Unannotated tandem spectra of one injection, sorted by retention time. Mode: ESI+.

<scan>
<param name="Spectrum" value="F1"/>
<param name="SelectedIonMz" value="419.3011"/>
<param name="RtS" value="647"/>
<productMz>142.0743 165.0640 237.1370 243.2308 251.1481 293.1632 322.7809 343.2578 359.2966 361.2695 417.1735 417.2578 417.3029 417.3429</productMz>
<y>687 674 999 778 908 933 804 687 830 700 726 830 908 713</y>
</scan>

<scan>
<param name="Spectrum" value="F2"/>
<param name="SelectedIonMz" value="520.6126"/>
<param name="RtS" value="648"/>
<productMz>139.0908 260.2187 296.1610 403.2895 419.3380 419.3520 459.3548 461.3037 517.3642 517.6027 518.4111 518.4798 518.5232 518.8947</productMz>
<y>662 683 550 571 540 632 550 622 632 795 724 999 662 591</y>
</scan>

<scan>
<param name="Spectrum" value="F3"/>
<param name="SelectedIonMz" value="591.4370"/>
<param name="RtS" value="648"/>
<productMz>207.0674 230.1289 270.3101 277.1698 283.2304 417.3443 515.5036 523.3488 529.4870 588.5742 589.4386 589.5009 589.5331 589.5838</productMz>
<y>226 249 377 306 240 311 231 231 258 244 298 999 355 338</y>
</scan>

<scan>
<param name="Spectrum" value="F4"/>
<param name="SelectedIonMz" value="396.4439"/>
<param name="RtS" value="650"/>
<productMz>45.9225 57.9033 98.1095 106.1337 146.9864 158.1692 172.1877 173.1902 174.2019 182.0136 186.2312 261.1667 320.2433 378.4525</productMz>
<y>41 39 37 33 37 61 999 111 33 33 33 36 38 56</y>
</scan>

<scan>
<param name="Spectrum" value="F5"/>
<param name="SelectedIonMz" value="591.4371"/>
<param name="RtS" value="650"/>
<productMz>123.0531 253.1298 265.1545 265.2144 279.1527 280.3335 282.3413 284.2262 291.1776 501.5227 588.5577 589.4493 589.5120 589.5684</productMz>
<y>274 259 259 389 255 283 341 312 283 317 269 461 999 322</y>
</scan>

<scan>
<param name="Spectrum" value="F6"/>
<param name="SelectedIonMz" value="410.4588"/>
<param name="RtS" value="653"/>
<productMz>123.0973 151.1615 156.1580 158.1708 161.0760 191.0795 193.1432 200.2137 225.1049 237.1569 256.0836 262.1874 273.1976 296.3529</productMz>
<y>398 373 373 999 333 341 333 309 455 414 292 455 300 373</y>
</scan>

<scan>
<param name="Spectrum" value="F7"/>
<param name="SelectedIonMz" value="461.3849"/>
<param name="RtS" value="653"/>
<productMz>121.0718 193.1100 235.0765 268.2938 291.1455 333.3065 391.3199 403.3203 419.3759 443.3992 459.3565 459.3926 459.4615 461.3784</productMz>
<y>351 443 324 340 351 405 362 400 324 362 491 648 421 999</y>
</scan>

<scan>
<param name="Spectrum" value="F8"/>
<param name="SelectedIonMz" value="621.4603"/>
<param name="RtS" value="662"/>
<productMz>140.9652 158.9716 158.9865 226.9731 257.2931 263.1640 279.2139 290.3247 347.0099 415.4015 520.6291 521.2642 619.4796 619.5536</productMz>
<y>696 920 651 999 629 573 617 674 595 617 640 819 674 606</y>
</scan>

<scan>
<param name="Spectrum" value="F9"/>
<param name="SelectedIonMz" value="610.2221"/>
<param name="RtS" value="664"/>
<productMz>147.0788 221.1075 222.1067 239.1164 267.0296 281.0765 282.3422 285.0375 286.0380 299.0902 355.1031 356.1055 357.1040 419.0342</productMz>
<y>150 307 178 267 173 190 162 224 267 314 999 570 283 155</y>
</scan>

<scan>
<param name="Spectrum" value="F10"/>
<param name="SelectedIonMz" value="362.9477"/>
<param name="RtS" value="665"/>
<productMz>90.9933 117.0099 119.0838 158.9781 226.9763 251.1651 265.1135 276.2306 301.1602 303.1854 305.2431 360.2130 361.2724 361.3045</productMz>
<y>168 171 152 698 267 143 152 152 180 223 189 208 521 999</y>
</scan>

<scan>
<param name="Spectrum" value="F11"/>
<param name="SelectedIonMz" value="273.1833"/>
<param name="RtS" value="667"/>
<productMz>153.1330 168.9998 170.9850 171.0814 175.1300 176.1588 177.1535 184.1302 185.1363 198.1457 200.1372 209.1286 211.1512 244.2244</productMz>
<y>479 492 450 732 492 591 436 338 999 366 732 422 619 844</y>
</scan>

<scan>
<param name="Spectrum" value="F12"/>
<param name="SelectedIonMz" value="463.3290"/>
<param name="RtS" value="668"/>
<productMz>177.1005 189.1033 192.0627 226.9657 277.0295 278.2898 289.2300 315.2355 331.2232 404.3589 437.2878 460.3974 461.3160 461.3947</productMz>
<y>461 490 624 586 576 490 548 471 480 835 471 999 835 864</y>
</scan>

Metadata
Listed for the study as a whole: Acropora, Porites
Mass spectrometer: maXis
Extract: 70% methanol
Transect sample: A
Material: coral or algae tissue disc
Setting: Starbuck island
Method: maXis qTOF positive mode
Study: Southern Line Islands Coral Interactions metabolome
